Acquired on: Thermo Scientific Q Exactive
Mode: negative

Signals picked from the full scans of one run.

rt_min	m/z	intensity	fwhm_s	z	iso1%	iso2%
9.47	116.928	8.9e5	15	-	-	-
9.47	357.109	7.2e5	13	-	-	-
9.47	130.135	2.6e6	4	1	6	-
9.57	146.966	2.8e6	14	-	-	-
9.57	131.084	8.8e5	27	1	9	-
9.58	212.090	1.6e6	17	1	10	-
9.58	130.087	2.3e8	31	-	-	-
9.58	94.980	2.1e6	39	-	-	-
9.59	226.075	1.3e6	16	-	-	-
9.60	293.175	1.3e6	57	-	-	-
9.61	130.135	3.2e6	6	-	-	-
9.61	131.090	1.5e7	31	1	6	-
9.62	119.017	2.8e6	59	-	-	-
9.64	207.051	7.3e5	9	-	-	-
9.65	213.071	2.1e6	10	-	-	-
9.67	130.039	2.8e6	3	1	8	-
9.68	271.003	1.2e6	12	-	-	-
9.72	130.040	2.6e6	7	-	-	-
9.72	89.024	7.3e5	11	-	-	-
9.73	124.007	1.2e8	6	1	0	4
9.73	249.021	5.5e6	5	1	4	9
9.73	125.006	9.8e5	6	-	-	-
9.73	499.050	7.1e5	6	1	14	17
9.73	125.010	2.8e6	6	-	-	-
9.73	79.957	2.6e6	6	-	-	-
9.73	89.024	6.9e5	51	-	-	-
9.79	130.041	1.6e6	1	-	-	-
9.80	265.082	8.2e5	9	-	-	-
9.81	130.135	2.0e6	3	-	-	-
9.83	130.039	2.0e6	2	-	-	-
9.88	119.976	7.3e5	25	-	-	-
9.90	146.966	2.3e6	18	-	-	-
9.90	130.039	1.7e6	3	1	7	-
9.95	130.135	1.6e6	3	1	5	-
9.96	130.040	1.6e6	4	-	-	-
9.97	130.039	1.6e6	3	-	-	-
9.99	130.134	1.6e6	4	-	-	-
10.02	245.043	9.6e6	10	1	7	2
10.06	281.248	7.1e5	1	-	-	-
10.11	130.134	1.7e6	2	-	-	-
10.16	130.039	2.0e6	5	-	-	-
10.16	146.017	1.1e6	15	1	17	12
10.17	101.024	4.3e6	16	-	-	-
10.17	130.135	2.0e6	7	1	6	-
10.19	145.014	2.0e7	16	-	-	-
10.21	130.039	1.8e6	6	-	-	-
10.23	130.041	1.6e6	3	-	-	-
10.25	140.035	1.1e7	13	1	7	1
10.25	184.025	6.6e6	13	1	8	1
10.25	96.045	5.0e6	13	1	5	-
10.25	269.002	7.1e5	14	-	-	-
10.26	94.030	1.0e6	13	-	-	-
10.27	182.009	1.0e6	14	-	-	-
10.29	130.040	1.3e6	2	-	-	-
10.33	130.039	1.1e6	4	-	-	-
10.37	130.134	9.5e5	3	-	-	-
10.45	148.043	6.3e6	53	-	-	-
10.84	176.092	2.2e6	37	-	-	-
11.03	105.989	9.5e5	103	-	-	-
11.10	180.066	1.0e7	33	1	10	-
11.16	146.966	4.6e6	41	-	-	-
11.53	201.025	5.5e6	38	-	-	-
11.53	203.023	7.8e5	36	-	-	-
11.54	217.003	8.2e5	32	-	-	-
11.55	141.017	9.5e6	77	1	4	-
11.56	208.984	9.6e5	21	-	-	-
11.56	116.111	7.7e5	4	-	-	-
11.60	237.091	4.0e6	6	1	9	4
11.60	128.035	3.8e6	5	1	7	-
11.61	123.962	8.3e5	3	1	4	7
11.62	337.044	8.9e5	6	1	11	-
11.63	125.010	2.1e6	6	-	-	-
11.64	124.007	9.6e7	6	1	0	4
11.64	249.021	3.5e6	5	1	4	8
11.64	79.957	2.2e6	6	-	-	-
11.64	125.006	7.8e5	6	-	-	-
11.65	116.110	9.3e5	2	-	-	-
11.67	305.044	2.4e6	7	1	11	4
11.69	116.071	8.8e7	14	1	6	-
11.72	271.004	1.0e6	18	-	-	-
11.74	119.976	1.3e6	22	-	-	-
11.74	116.031	1.1e6	2	-	-	-
11.76	116.031	9.7e5	4	-	-	-
11.76	146.966	1.7e6	10	-	-	-
11.84	302.155	1.5e6	18	-	-	-
11.99	184.996	7.3e5	4	-	-	-
12.01	185.157	7.2e5	5	-	-	-
12.02	185.154	7.2e5	4	-	-	-
12.04	184.995	9.5e5	4	-	-	-
12.09	247.031	1.1e6	7	-	-	-
12.09	301.087	8.2e5	14	1	7	-
12.10	115.003	3.2e6	20	1	5	2
12.17	221.052	1.0e7	36	-	-	-
12.17	244.094	3.0e6	29	-	-	-
12.17	246.100	9.4e5	28	-	-	-
12.17	220.049	8.6e5	33	-	-	-
12.17	74.999	7.5e5	13	-	-	-
12.18	370.156	1.2e6	25	-	-	-
12.19	245.097	3.8e7	30	-	-	-
12.19	248.071	2.6e7	45	1	0	-
12.19	371.159	7.1e6	26	-	-	-
12.19	379.145	4.0e6	37	1	2	-
12.19	223.050	3.4e6	36	-	-	-
12.19	378.149	7.4e5	37	-	-	-
12.19	247.068	2.1e6	44	-	-	-
12.20	118.041	1.3e7	30	1	0	-
12.21	166.062	9.9e5	30	-	-	-
12.22	185.076	1.0e8	30	-	-	-
12.22	184.073	8.2e6	29	-	-	-
12.23	74.023	1.4e7	30	-	-	-
12.23	167.065	1.2e7	30	1	1	1
12.23	123.048	1.2e7	29	1	0	1
12.23	105.038	9.6e6	31	-	-	-
12.23	100.030	9.0e5	27	-	-	-
12.24	90.019	2.2e6	30	-	-	-
12.24	92.034	2.6e7	29	-	-	-
12.24	149.055	7.3e6	30	-	-	-
12.24	154.062	2.3e6	30	-	-	-
12.24	89.043	1.5e6	29	-	-	-
12.24	187.080	1.4e6	29	-	-	-
12.24	117.038	9.0e5	28	-	-	-
12.24	74.999	7.1e5	5	-	-	-
12.25	136.051	3.2e6	30	-	-	-
12.25	91.031	1.1e6	28	-	-	-
12.25	185.157	1.2e6	13	-	-	-
12.25	183.069	7.7e5	28	-	-	-
12.26	94.030	1.8e6	14	-	-	-
12.27	185.155	1.0e6	3	-	-	-
12.28	182.009	3.0e6	14	1	8	1
12.28	138.019	1.4e6	19	-	-	-
12.31	184.994	1.0e6	7	-	-	-
12.40	185.155	7.3e5	4	-	-	-
12.46	213.071	1.1e6	9	-	-	-
12.65	85.999	1.1e6	163	-	-	-
12.67	165.019	7.4e5	8	-	-	-
12.71	245.043	3.7e6	8	1	7	2
12.79	126.905	1.7e6	111	-	-	-
12.87	146.966	4.0e6	35	-	-	-
13.01	117.019	2.0e6	11	1	5	2
13.08	251.070	3.0e6	9	1	8	4
13.16	145.014	1.9e7	11	1	6	1
13.16	188.056	1.3e7	8	1	8	1
13.16	140.035	6.6e6	8	1	7	1
13.16	101.024	4.3e6	11	1	5	1
13.16	184.025	4.2e6	8	1	7	1
13.16	96.045	3.2e6	8	1	5	-
13.20	105.989	8.4e5	77	-	-	-
13.23	83.025	7.4e5	78	-	-	-
13.25	115.003	7.7e6	7	1	5	1
13.25	147.029	1.1e6	13	1	6	-
13.25	71.013	8.5e5	7	-	-	-
13.25	108.012	8.1e5	18	1	2	4
13.25	161.045	7.7e5	9	1	6	-
13.25	278.000	7.3e5	16	-	-	-
13.28	146.966	2.9e6	14	-	-	-
13.32	201.025	2.5e6	67	1	11	26
13.32	88.040	8.9e5	29	-	-	-
13.37	118.051	2.5e7	22	1	5	1
13.37	251.070	2.0e6	7	1	8	4
13.44	188.056	2.3e7	6	1	8	1
13.44	164.038	1.6e6	14	-	-	-
13.44	144.066	1.1e6	9	-	-	-
13.44	144.077	9.1e5	8	1	6	3
13.44	131.035	8.3e5	14	1	5	-
13.46	305.045	1.7e6	12	-	-	-
13.48	146.045	3.3e7	8	1	6	1
13.48	117.019	8.3e6	7	1	4	2
13.48	102.056	4.2e6	8	1	5	-
13.48	73.029	1.0e6	10	-	-	-
13.50	306.076	5.3e7	9	1	11	4
13.50	152.002	1.2e6	17	1	4	5
13.50	613.160	8.1e5	6	1	24	9
13.50	328.058	7.8e5	18	1	11	5
13.52	320.092	8.6e5	9	1	9	-
13.52	201.071	8.3e5	36	-	-	-
13.55	147.029	2.0e6	9	1	6	-
13.58	182.009	1.8e7	7	1	8	1
13.58	94.030	1.2e7	8	1	6	-
13.58	138.019	7.7e6	8	1	7	-
13.58	103.003	1.8e6	10	1	3	-
13.60	74.024	1.0e7	16	1	2	1
13.60	304.061	5.0e6	14	1	11	-
13.60	367.056	1.1e6	9	1	9	4
13.62	166.014	2.5e7	19	1	8	1
13.62	145.061	1.8e7	12	1	5	1
13.62	122.024	6.9e6	21	1	7	-
13.62	127.051	1.3e6	12	1	7	-
13.62	403.555	9.0e5	10	2	29	-
13.64	288.120	1.7e6	9	1	11	-
13.68	146.045	6.4e7	10	1	6	1
13.68	128.035	8.4e6	11	1	6	2
13.68	102.056	7.4e6	8	1	5	-
13.68	136.024	9.6e5	8	-	-	-
13.71	173.056	3.9e6	8	1	7	-
13.71	145.988	8.2e5	6	-	-	-
13.74	133.014	5.3e7	31	1	5	1
13.74	75.008	1.4e6	99	-	-	-
13.74	89.024	7.6e5	55	-	-	-
13.77	104.035	1.4e7	23	-	-	-
13.77	316.116	6.4e6	8	1	10	2
13.77	115.003	2.8e6	31	1	4	-
13.77	606.073	2.3e6	17	1	20	8
13.77	242.079	1.7e6	8	1	8	-
13.77	136.024	1.2e6	15	-	-	-
13.77	612.094	1.1e6	17	-	-	-
13.77	133.063	7.0e5	32	1	5	-
13.80	173.009	4.3e6	10	1	8	-
13.80	160.061	3.3e6	10	1	6	-
13.80	129.019	1.3e6	10	1	6	-
13.80	219.562	9.0e5	14	2	18	-
13.83	214.048	7.8e6	10	1	5	1
13.83	404.043	1.9e6	8	1	10	-
13.83	402.028	1.7e6	8	1	10	9
13.83	194.927	1.1e6	5	-	-	-
13.83	555.977	7.1e5	10	1	33	41
13.85	132.030	5.4e6	23	1	5	1
13.88	321.087	5.5e6	12	1	10	4
13.88	134.894	2.1e6	12	-	-	-
13.88	131.082	1.3e6	14	1	7	-
13.88	174.088	1.3e6	14	1	8	-
13.88	194.905	1.1e6	10	-	-	-
13.91	304.115	9.0e5	10	1	14	-
13.99	96.930	8.2e5	8	-	-	-
14.02	96.960	6.0e7	10	1	0	4
14.02	194.937	3.2e6	8	-	-	-
14.02	232.892	1.4e6	8	-	-	-
14.02	232.883	1.0e6	6	-	-	-
14.02	157.051	7.7e5	10	1	12	20
14.05	173.009	4.1e6	10	1	6	-
14.05	330.870	2.2e6	8	1	3	21
14.05	344.032	1.9e6	12	1	11	10
14.05	129.019	1.3e6	8	-	-	-
14.07	156.990	1.5e8	15	1	5	8
14.07	254.967	4.9e6	13	1	6	14
14.07	571.067	2.2e6	17	-	-	-
14.07	346.055	1.3e6	13	1	13	-
14.07	354.061	1.1e6	12	1	11	-
14.07	158.970	1.0e6	18	1	5	12
14.07	609.023	8.5e5	10	1	15	9
14.07	110.985	7.9e5	22	-	-	-
14.07	142.975	7.8e5	15	-	-	-
14.07	114.980	7.4e5	20	-	-	-
14.10	662.101	3.7e6	13	1	26	7
14.10	352.944	2.7e6	10	1	9	21
14.10	294.903	1.5e6	13	1	5	21
14.10	338.066	1.4e6	8	1	9	-
14.10	310.934	1.4e6	13	1	8	22
14.10	98.024	1.1e6	38	1	5	-
14.10	760.078	1.0e6	12	1	28	16
14.10	195.051	8.6e5	30	-	-	-
14.10	157.055	8.6e5	23	1	11	18
14.10	392.880	7.1e5	12	-	-	-
14.10	540.052	7.0e5	12	1	22	-
14.10	202.012	6.9e5	18	1	7	10
14.10	408.911	6.9e5	10	-	-	-
14.13	156.928	1.8e6	18	-	-	-
14.13	337.082	1.3e6	10	1	11	-
14.16	179.056	7.2e6	12	1	7	1
14.16	239.077	6.3e6	12	1	9	1
14.16	158.939	3.5e6	30	-	-	-
14.16	156.927	1.4e6	20	-	-	-
14.16	333.059	9.0e5	10	1	10	-
14.19	275.125	1.3e6	10	1	12	-
14.21	585.046	1.5e6	10	1	13	5
14.33	425.080	2.5e6	15	1	14	7
14.35	611.144	1.2e7	10	1	24	9
14.35	305.068	8.8e6	12	2	22	-
14.35	649.100	2.3e6	10	1	24	17
14.35	426.022	2.1e6	19	1	11	-
14.38	191.019	1.5e6	10	1	7	-
14.41	505.987	3.0e6	12	1	13	4
14.47	116.928	9.9e6	23	-	-	-
14.47	126.905	2.6e6	8	-	-	-
14.47	94.980	1.8e6	28	-	-	-
14.47	194.905	1.5e6	7	-	-	-
14.47	633.126	1.4e6	11	1	23	9
14.47	117.928	1.1e6	22	-	-	-
14.47	99.926	7.2e5	28	-	-	-
14.49	154.062	8.7e6	9	1	7	-
14.49	146.966	1.8e6	6	-	-	-
14.49	196.994	1.5e6	6	-	-	-
14.49	238.994	1.2e6	15	1	6	8
14.49	527.969	1.1e6	12	1	12	-
14.49	316.059	1.0e6	8	2	25	-
14.49	327.050	7.9e5	8	-	-	-
14.52	221.030	1.7e6	8	-	-	-
14.52	360.989	7.7e5	12	-	-	-
14.54	186.038	1.0e6	15	1	8	-
14.58	320.996	2.3e6	17	1	8	8
14.58	485.002	1.4e6	28	1	15	11
14.58	368.976	7.1e5	12	-	-	-
14.60	402.999	2.0e6	29	-	-	-
14.65	386.789	6.9e5	3	-	-	-
14.69	428.067	2.7e6	14	-	-	-
14.69	386.777	8.2e5	9	-	-	-
14.70	242.079	4.4e6	12	1	10	-
14.70	168.043	2.4e6	12	-	-	-
14.70	406.085	2.0e6	13	-	-	-
14.70	510.070	2.0e6	12	1	17	-
14.70	324.083	1.9e6	12	1	14	-
14.70	592.073	1.5e6	13	1	19	-
14.70	346.064	1.0e6	13	-	-	-
14.72	141.069	9.8e6	17	-	-	-
14.72	223.123	1.4e6	13	-	-	-
14.72	222.911	1.3e6	9	-	-	-
14.72	674.076	1.0e6	14	-	-	-
14.74	291.007	9.9e5	28	-	-	-
14.74	373.010	8.0e5	28	-	-	-
14.76	140.963	1.2e7	9	1	5	-
14.76	222.914	1.8e6	21	-	-	-
14.76	510.024	7.2e5	26	-	-	-
14.79	389.030	3.5e6	24	1	10	-
14.79	225.023	2.2e6	25	-	-	-
14.79	127.996	1.4e6	31	-	-	-
14.79	686.017	1.4e6	13	1	28	-
14.79	779.999	1.1e6	16	-	-	-
14.79	387.261	7.4e5	10	-	-	-
14.81	304.857	1.6e6	12	3	67	-
14.81	305.197	1.4e6	12	-	-	-
14.81	740.001	1.2e6	20	1	30	-
14.81	387.274	9.4e5	16	-	-	-
14.83	961.045	1.8e6	12	1	32	-
14.83	768.019	1.2e6	16	2	62	-
14.83	756.039	8.4e5	11	2	49	-
14.83	604.013	7.4e5	18	-	-	-
14.85	141.017	8.8e8	33	1	5	1
14.85	305.023	2.1e8	24	1	9	2
14.85	223.020	1.7e8	27	1	7	-
14.85	387.026	1.5e8	23	1	11	-
14.85	469.028	8.3e7	21	1	14	3
14.85	551.031	4.9e7	19	1	16	4
14.85	633.034	2.7e7	18	1	20	5
14.85	715.037	1.7e7	16	1	21	6
14.85	797.040	8.9e6	14	1	24	6
14.85	574.992	6.9e6	25	1	15	-
14.85	879.042	4.4e6	13	1	26	8
14.85	903.004	3.6e6	17	1	22	-
14.85	127.001	2.9e6	36	-	-	-
14.85	985.006	1.9e6	16	1	30	5
14.85	697.997	1.7e6	13	1	16	-
14.85	727.018	1.7e6	14	2	45	-
14.85	645.015	1.6e6	12	-	-	-
14.85	809.021	1.4e6	12	-	-	-
14.85	838.041	9.6e5	11	2	58	-
14.85	850.022	9.5e5	10	2	56	-
14.85	891.023	9.2e5	12	-	-	-
14.85	567.005	8.4e5	28	-	-	-
14.85	932.023	7.3e5	9	-	-	-
14.85	649.008	7.0e5	25	1	16	-
14.87	263.012	1.1e7	37	1	8	2
14.87	427.018	8.7e6	29	1	12	3
14.87	656.995	7.1e6	22	1	17	-
14.87	738.998	6.1e6	20	-	-	-
14.87	492.989	5.0e6	29	1	14	2
14.87	821.001	4.6e6	18	1	27	-
14.87	509.020	4.6e6	27	-	-	-
14.87	615.994	1.6e6	21	2	40	-
14.87	533.991	8.8e5	22	-	-	-
14.89	345.015	1.6e7	33	1	9	2
14.89	591.024	1.5e6	24	1	18	-
14.89	386.789	8.6e5	6	-	-	-
14.89	668.976	7.0e5	10	-	-	-
14.91	410.987	5.0e6	33	1	11	3
14.91	553.010	1.0e6	26	-	-	-
14.95	614.985	7.5e5	31	-	-	-
15.01	328.984	2.5e6	23	-	-	-
15.01	223.128	7.1e5	6	-	-	-
15.02	181.009	9.4e6	44	-	-	-
15.06	119.017	1.5e7	12	1	4	4
15.06	179.038	1.3e7	12	1	6	4
15.06	99.006	6.8e6	56	-	-	-
15.06	143.991	3.6e6	19	1	2	-
15.06	221.030	1.9e6	6	-	-	-
15.06	120.016	8.7e5	11	1	15	-
15.06	236.065	7.4e5	24	-	-	-
15.06	246.981	3.1e6	20	1	6	3
15.06	368.976	7.2e5	15	-	-	-
15.07	154.062	4.0e6	14	-	-	-
15.07	141.072	3.7e6	4	-	-	-
15.10	134.047	9.1e5	11	1	5	-
15.11	140.963	4.5e6	4	-	-	-
15.11	75.008	7.5e5	5	-	-	-
15.12	196.994	8.6e5	12	-	-	-
15.13	141.070	4.1e6	3	1	4	-
15.15	134.047	9.4e5	1	1	7	-
15.16	134.047	7.5e5	1	-	-	-
15.18	146.965	7.8e6	6	-	-	-
15.19	134.047	7.8e5	5	-	-	-
15.20	236.952	7.0e5	6	-	-	-
15.21	126.905	4.9e6	21	-	-	-
15.23	116.928	3.4e6	7	-	-	-
15.23	158.939	8.5e5	7	-	-	-
15.23	172.957	7.7e5	12	-	-	-
15.31	130.087	9.3e5	173	-	-	-
15.33	141.071	1.7e6	2	-	-	-
15.42	141.071	1.1e6	3	1	5	-
15.45	83.025	7.7e5	170	-	-	-
15.48	140.964	9.0e5	3	-	-	-
15.49	141.070	9.8e5	6	1	3	-
15.49	138.019	7.2e5	158	-	-	-
